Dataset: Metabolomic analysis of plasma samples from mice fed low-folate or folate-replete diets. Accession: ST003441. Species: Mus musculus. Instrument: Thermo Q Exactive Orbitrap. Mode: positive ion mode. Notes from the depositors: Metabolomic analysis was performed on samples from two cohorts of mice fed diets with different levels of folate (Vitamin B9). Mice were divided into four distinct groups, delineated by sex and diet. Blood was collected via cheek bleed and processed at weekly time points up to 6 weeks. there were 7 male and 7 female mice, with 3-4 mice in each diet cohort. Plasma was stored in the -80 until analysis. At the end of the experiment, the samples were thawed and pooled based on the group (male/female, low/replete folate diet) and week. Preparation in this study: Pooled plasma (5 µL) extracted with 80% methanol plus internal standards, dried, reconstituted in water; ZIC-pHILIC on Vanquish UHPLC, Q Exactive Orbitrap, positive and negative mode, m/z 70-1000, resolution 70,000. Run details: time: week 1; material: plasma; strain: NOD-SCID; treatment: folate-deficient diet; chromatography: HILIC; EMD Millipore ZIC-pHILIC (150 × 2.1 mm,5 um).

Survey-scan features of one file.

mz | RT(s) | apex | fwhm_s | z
374.828 | 1108 | 9.8e4 | 24 | -
300.811 | 1108 | 8.4e4 | 17 | -
322.832 | 1110 | 4.2e5 | 24 | -
298.813 | 1110 | 3.2e5 | 16 | -
338.806 | 1110 | 2.1e5 | 19 | -
428.796 | 1110 | 2.0e5 | 28 | -
404.777 | 1110 | 1.9e5 | 19 | -
390.801 | 1110 | 8.3e4 | 22 | -
202.892 | 1110 | 8.2e4 | 14 | -
216.868 | 1111 | 2.1e5 | 14 | -
534.761 | 1111 | 8.1e4 | 32 | -
244.984 | 1111 | 8.1e4 | 22 | -
526.716 | 1111 | 7.8e4 | 17 | -
284.876 | 1111 | 7.4e4 | 13 | -
324.830 | 1112 | 1.0e5 | 21 | -
314.787 | 1112 | 9.5e4 | 13 | -
420.751 | 1112 | 8.7e4 | 17 | -
232.842 | 1112 | 7.4e4 | 11 | -
232.040 | 1113 | 9.7e4 | 35 | -
354.780 | 1113 | 8.9e4 | 15 | -
340.804 | 1113 | 8.2e4 | 16 | -
266.151 | 1113 | 7.5e4 | 39 | -
388.804 | 1115 | 2.8e5 | 27 | -
510.742 | 1115 | 1.5e5 | 22 | -
444.770 | 1115 | 1.4e5 | 21 | -
460.744 | 1115 | 7.2e4 | 15 | -
251.054 | 1116 | 6.9e5 | 59 | 1
277.095 | 1117 | 8.6e4 | 36 | -
200.921 | 1119 | 7.3e4 | 23 | -
136.062 | 1121 | 7.5e4 | 108 | -
422.177 | 1122 | 8.5e4 | 35 | -
332.162 | 1124 | 9.7e4 | 35 | -
673.229 | 1124 | 7.4e4 | 89 | -
421.173 | 1126 | 3.1e5 | 58 | -
212.080 | 1127 | 7.4e4 | 18 | -
138.055 | 1130 | 9.0e4 | 106 | -
250.892 | 1135 | 3.7e5 | 33 | -
226.180 | 1139 | 7.4e4 | 101 | -
152.047 | 1140 | 3.0e5 | 110 | -
212.081 | 1140 | 8.9e4 | 23 | -
257.149 | 1141 | 1.2e5 | 84 | -
209.069 | 1144 | 1.1e5 | 78 | -
212.015 | 1144 | 8.8e4 | 19 | -
218.896 | 1145 | 8.6e4 | 51 | -
144.066 | 1145 | 8.3e4 | 91 | -
616.175 | 1146 | 9.0e4 | 78 | -
172.133 | 1150 | 7.3e5 | 107 | -
126.103 | 1151 | 2.2e5 | 115 | -
234.918 | 1152 | 2.9e5 | 72 | -
192.131 | 1152 | 8.7e4 | 109 | -
175.119 | 1154 | 4.1e5 | 77 | -
217.107 | 1157 | 8.4e4 | 106 | -
162.076 | 1158 | 8.3e4 | 66 | -
168.138 | 1161 | 1.7e5 | 111 | -
233.915 | 1161 | 1.7e5 | 90 | -
235.913 | 1161 | 1.4e5 | 89 | -
383.217 | 1162 | 2.9e5 | 83 | -
228.196 | 1162 | 2.3e5 | 109 | -
193.134 | 1162 | 1.1e5 | 80 | -
185.127 | 1162 | 7.5e4 | 78 | -
165.088 | 1163 | 7.8e4 | 62 | -
461.139 | 1164 | 7.8e4 | 82 | -
268.893 | 1167 | 7.1e4 | 63 | -
202.922 | 1168 | 1.5e5 | 61 | -
119.090 | 1168 | 8.2e4 | 108 | -
202.180 | 1169 | 2.1e5 | 271 | -
327.008 | 1169 | 1.9e5 | 120 | -
150.027 | 1171 | 1.3e5 | 117 | -
164.930 | 1171 | 8.6e4 | 62 | -
190.050 | 1171 | 7.9e4 | 95 | -
128.082 | 1171 | 7.1e4 | 108 | -
276.196 | 1172 | 3.0e5 | 90 | -
296.926 | 1172 | 1.5e5 | 60 | -
102.055 | 1173 | 1.0e6 | 322 | -
104.071 | 1173 | 3.1e5 | 78 | -
74.096 | 1173 | 1.1e5 | 110 | -
112.087 | 1174 | 7.4e5 | 111 | -
212.109 | 1175 | 1.2e5 | 60 | -
74.060 | 1177 | 1.2e5 | 111 | -
239.139 | 1178 | 4.6e5 | 82 | 1
194.085 | 1179 | 3.6e5 | 79 | -
149.060 | 1179 | 1.0e5 | 91 | -
205.086 | 1180 | 1.1e5 | 63 | -
162.929 | 1180 | 1.1e5 | 57 | -
261.121 | 1180 | 1.0e5 | 50 | -
208.191 | 1180 | 9.6e4 | 62 | -
378.900 | 1180 | 8.8e4 | 34 | -
251.047 | 1180 | 7.7e4 | 23 | -
236.073 | 1182 | 3.1e5 | 57 | -
213.094 | 1182 | 2.0e5 | 79 | -
186.944 | 1182 | 1.5e5 | 65 | -
186.124 | 1182 | 1.3e5 | 117 | -
197.017 | 1182 | 1.1e5 | 51 | -
125.107 | 1182 | 8.7e4 | 110 | -
277.199 | 1182 | 7.5e4 | 84 | -
123.040 | 1183 | 2.2e5 | 71 | -
400.244 | 1183 | 1.5e5 | 88 | -
212.178 | 1183 | 1.4e5 | 50 | -
378.874 | 1183 | 8.3e4 | 67 | -
212.106 | 1184 | 3.1e5 | 80 | -
212.033 | 1184 | 1.5e5 | 62 | -
173.117 | 1184 | 1.0e5 | 89 | -
233.968 | 1185 | 1.3e5 | 44 | -
375.937 | 1185 | 1.1e5 | 44 | -
139.050 | 1185 | 1.0e5 | 86 | -
166.975 | 1185 | 8.1e4 | 58 | -
274.932 | 1185 | 7.5e4 | 62 | -
212.087 | 1186 | 3.2e5 | 78 | -
86.060 | 1186 | 1.3e5 | 113 | -
171.138 | 1186 | 9.5e4 | 109 | -
173.137 | 1186 | 8.2e4 | 92 | -
405.199 | 1188 | 3.0e5 | 61 | -
297.960 | 1189 | 1.3e5 | 41 | -
139.018 | 1190 | 7.8e4 | 82 | -
304.899 | 1190 | 7.2e4 | 51 | -
194.118 | 1191 | 2.2e5 | 101 | -
241.155 | 1191 | 1.6e5 | 79 | -
154.044 | 1191 | 1.1e5 | 89 | -
274.994 | 1191 | 9.3e4 | 41 | -
446.168 | 1191 | 8.3e4 | 35 | -
164.067 | 1191 | 7.8e4 | 80 | -
143.040 | 1192 | 3.2e5 | 75 | -
274.944 | 1192 | 1.6e5 | 46 | -
95.060 | 1194 | 9.8e5 | 108 | -
235.081 | 1194 | 5.0e5 | 56 | 1
374.903 | 1194 | 3.1e5 | 47 | 1
168.069 | 1194 | 2.9e5 | 78 | -
198.001 | 1194 | 1.6e5 | 54 | -
365.207 | 1194 | 1.6e5 | 80 | -
257.968 | 1194 | 7.4e4 | 35 | -
445.165 | 1195 | 3.7e5 | 43 | -
193.095 | 1195 | 1.7e5 | 46 | -
174.001 | 1195 | 1.0e5 | 49 | -
273.960 | 1195 | 9.5e4 | 41 | -
452.881 | 1196 | 1.3e5 | 34 | -
352.921 | 1196 | 1.2e5 | 35 | -
313.176 | 1196 | 1.1e5 | 83 | -
406.202 | 1196 | 8.0e4 | 12 | -
212.104 | 1197 | 2.5e5 | 72 | -
351.937 | 1197 | 1.9e5 | 40 | -
109.101 | 1197 | 1.6e5 | 85 | -
111.055 | 1197 | 1.5e5 | 120 | -
311.945 | 1197 | 1.2e5 | 30 | -
88.076 | 1199 | 6.8e5 | 117 | -
117.091 | 1199 | 4.8e5 | 71 | -
155.107 | 1199 | 2.4e5 | 110 | -
97.991 | 1199 | 1.4e5 | 71 | -
438.841 | 1199 | 1.2e5 | 50 | -
172.116 | 1199 | 1.2e5 | 88 | -
120.024 | 1199 | 1.2e5 | 69 | -
199.169 | 1199 | 7.1e4 | 104 | -
1060.644 | 1625 | 9.7e4 | 2 | -
1097.286 | 1625 | 7.8e4 | 2 | 1
1097.789 | 1626 | 8.2e4 | 1 | -
1098.998 | 1626 | 8.8e4 | 1 | -
1066.951 | 1627 | 9.5e4 | 2 | -
1078.332 | 1627 | 8.2e4 | 2 | -
1089.912 | 1632 | 8.0e4 | 2 | -
1091.783 | 1634 | 1.1e5 | 2 | -
1091.910 | 1634 | 7.3e4 | 2 | -
1089.406 | 1636 | 7.5e4 | 2 | -
1091.661 | 1636 | 1.1e5 | 2 | -
1034.982 | 1639 | 7.4e4 | 2 | -
1044.766 | 1640 | 7.9e4 | 1 | -
1070.476 | 1641 | 7.4e4 | 1 | -
1082.778 | 1641 | 8.3e4 | 2 | -
1094.642 | 1644 | 7.3e4 | 2 | -
1082.143 | 1645 | 9.4e4 | 2 | -
1054.970 | 1646 | 8.4e4 | 1 | -
1088.100 | 1648 | 9.2e4 | 3 | -
1091.532 | 1648 | 1.8e5 | 2 | -
1091.232 | 1648 | 8.4e4 | 3 | -
1089.532 | 1649 | 1.6e5 | 11 | -
1089.407 | 1649 | 2.1e5 | 3 | -
1091.410 | 1650 | 1.6e5 | 6 | -
1089.159 | 1650 | 1.4e5 | 2 | 1
1041.506 | 1650 | 7.4e4 | 2 | -
1089.282 | 1650 | 1.4e5 | 7 | -
1081.456 | 1650 | 9.3e4 | 2 | -
1082.677 | 1650 | 7.4e4 | 3 | -
1087.268 | 1650 | 9.9e4 | 2 | -
1060.207 | 1650 | 7.7e4 | 3 | -
1091.660 | 1651 | 1.8e5 | 9 | -
1049.481 | 1651 | 7.1e4 | 5 | -
1092.036 | 1651 | 1.9e5 | 2 | -
1092.414 | 1651 | 1.1e5 | 1 | -
1092.282 | 1651 | 1.8e5 | 4 | -
1090.035 | 1651 | 8.9e4 | 5 | -
1035.109 | 1652 | 8.3e4 | 3 | -
1086.337 | 1652 | 7.2e4 | 2 | -
1094.770 | 1652 | 9.2e4 | 4 | -
1089.151 | 1652 | 7.6e4 | 2 | -
1091.908 | 1652 | 1.8e5 | 5 | -
1063.559 | 1652 | 7.2e4 | 2 | -
1089.782 | 1652 | 1.7e5 | 9 | -
1092.540 | 1652 | 9.3e4 | 1 | -
1095.533 | 1652 | 7.8e4 | 2 | -
1082.030 | 1652 | 7.4e4 | 1 | -
1055.549 | 1653 | 8.1e4 | 2 | -
1006.459 | 1653 | 9.4e4 | 2 | -
